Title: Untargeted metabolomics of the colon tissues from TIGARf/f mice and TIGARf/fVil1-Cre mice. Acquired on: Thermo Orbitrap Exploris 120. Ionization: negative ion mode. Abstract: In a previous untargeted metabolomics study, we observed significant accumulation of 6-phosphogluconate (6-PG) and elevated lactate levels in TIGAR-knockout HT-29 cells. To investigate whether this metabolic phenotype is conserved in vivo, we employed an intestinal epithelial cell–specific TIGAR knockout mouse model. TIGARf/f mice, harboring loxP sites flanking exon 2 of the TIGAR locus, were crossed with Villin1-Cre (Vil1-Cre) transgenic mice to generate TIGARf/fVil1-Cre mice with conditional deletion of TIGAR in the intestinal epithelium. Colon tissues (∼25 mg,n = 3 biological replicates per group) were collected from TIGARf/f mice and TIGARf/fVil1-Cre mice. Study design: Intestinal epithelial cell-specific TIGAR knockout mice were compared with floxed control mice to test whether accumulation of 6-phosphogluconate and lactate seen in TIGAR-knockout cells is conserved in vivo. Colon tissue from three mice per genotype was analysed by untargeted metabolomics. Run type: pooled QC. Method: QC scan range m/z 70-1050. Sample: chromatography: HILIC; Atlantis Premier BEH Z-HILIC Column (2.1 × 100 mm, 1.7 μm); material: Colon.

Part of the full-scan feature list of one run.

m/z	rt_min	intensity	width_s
474.0452	5.30	4.5e4	5
663.0190	5.30	3.9e4	4
490.0217	5.30	3.5e4	4
556.0484	5.30	2.4e4	4
853.1179	5.31	1.5e5	2
101.0608	5.31	1.2e5	81
225.9865	5.31	1.1e5	4
831.1364	5.31	9.9e4	2
605.0538	5.31	8.7e4	3
114.9340	5.31	5.2e4	109
799.0400	5.31	5.0e4	2
392.0419	5.31	4.4e4	4
389.9911	5.31	3.1e4	2
290.0235	5.31	2.8e4	4
136.8916	5.31	2.0e5	4
441.0474	5.31	1.9e5	3
741.0792	5.31	1.8e5	2
523.0503	5.31	1.4e5	3
651.0138	5.31	1.4e5	2
735.0671	5.31	1.3e5	2
826.0567	5.31	1.3e5	2
566.0362	5.31	1.3e5	2
613.0582	5.31	1.2e5	2
228.0364	5.31	1.2e5	3
244.0138	5.31	1.2e5	2
459.9958	5.31	1.2e5	2
191.0197	5.31	1.1e5	3
119.0170	5.31	1.1e5	93
544.0526	5.31	1.1e5	2
353.0371	5.31	1.0e5	2
161.9136	5.31	9.3e4	2
632.0645	5.31	8.8e4	2
720.0169	5.31	8.8e4	3
147.0299	5.31	8.4e4	3
115.9207	5.31	8.4e4	2
266.0048	5.31	8.3e4	3
820.0406	5.31	8.0e4	2
526.0252	5.31	7.9e4	3
100.0404	5.31	7.7e4	2
99.9258	5.31	7.4e4	4
111.0087	5.31	7.3e4	3
422.0403	5.31	6.6e4	2
714.0682	5.31	6.5e4	2
629.0268	5.31	6.5e4	2
101.0244	5.31	6.1e4	5
135.8947	5.31	6.0e4	8
147.0433	5.31	5.9e4	2
113.0550	5.31	5.6e4	29
227.9833	5.31	5.3e4	4
522.0623	5.31	5.1e4	2
92.0128	5.31	5.1e4	4
195.0509	5.31	5.0e4	4
291.0908	5.31	5.0e4	4
290.0340	5.31	4.8e4	2
457.0216	5.31	4.8e4	3
501.0556	5.31	3.9e4	3
606.9146	5.31	3.7e4	5
432.5759	5.31	3.7e4	3
419.0531	5.31	3.4e4	2
218.9423	5.31	3.3e4	3
103.0036	5.31	3.3e4	11
228.0489	5.31	3.2e4	2
91.0301	5.31	2.8e4	12
321.1302	5.31	2.7e4	3
501.9821	5.31	2.6e4	2
772.0315	5.31	2.5e4	2
137.8918	5.31	2.4e4	6
643.0888	5.31	2.3e4	31
655.0717	5.32	1.8e5	2
633.0910	5.32	1.3e5	2
549.0319	5.32	9.9e4	2
608.0244	5.32	7.7e4	3
298.1296	5.32	5.5e4	4
304.9791	5.32	5.3e4	4
717.0417	5.32	5.1e4	2
337.9828	5.32	5.0e4	3
796.0710	5.32	4.6e4	2
737.0712	5.32	4.2e4	2
268.9793	5.32	4.1e4	3
519.0744	5.32	4.1e4	3
287.9865	5.32	3.6e4	3
118.9269	5.32	3.3e4	19
237.8711	5.32	3.1e4	20
384.9553	5.32	3.0e4	14
316.8900	5.32	3.0e4	5
208.0203	5.32	2.9e4	3
132.9002	5.32	2.7e4	15
372.0259	5.32	2.6e4	3
227.0740	5.32	2.4e4	9
403.5550	5.33	1.0e5	4
71.0138	5.33	8.9e4	7
355.0406	5.33	8.8e4	2
236.9527	5.33	7.6e4	10
326.0171	5.33	5.6e4	4
310.0396	5.33	5.0e4	4
621.0257	5.33	4.6e4	3
240.8707	5.33	3.8e4	9
408.0200	5.33	3.2e4	4
437.0435	5.33	3.0e4	2
238.8700	5.33	2.9e4	28
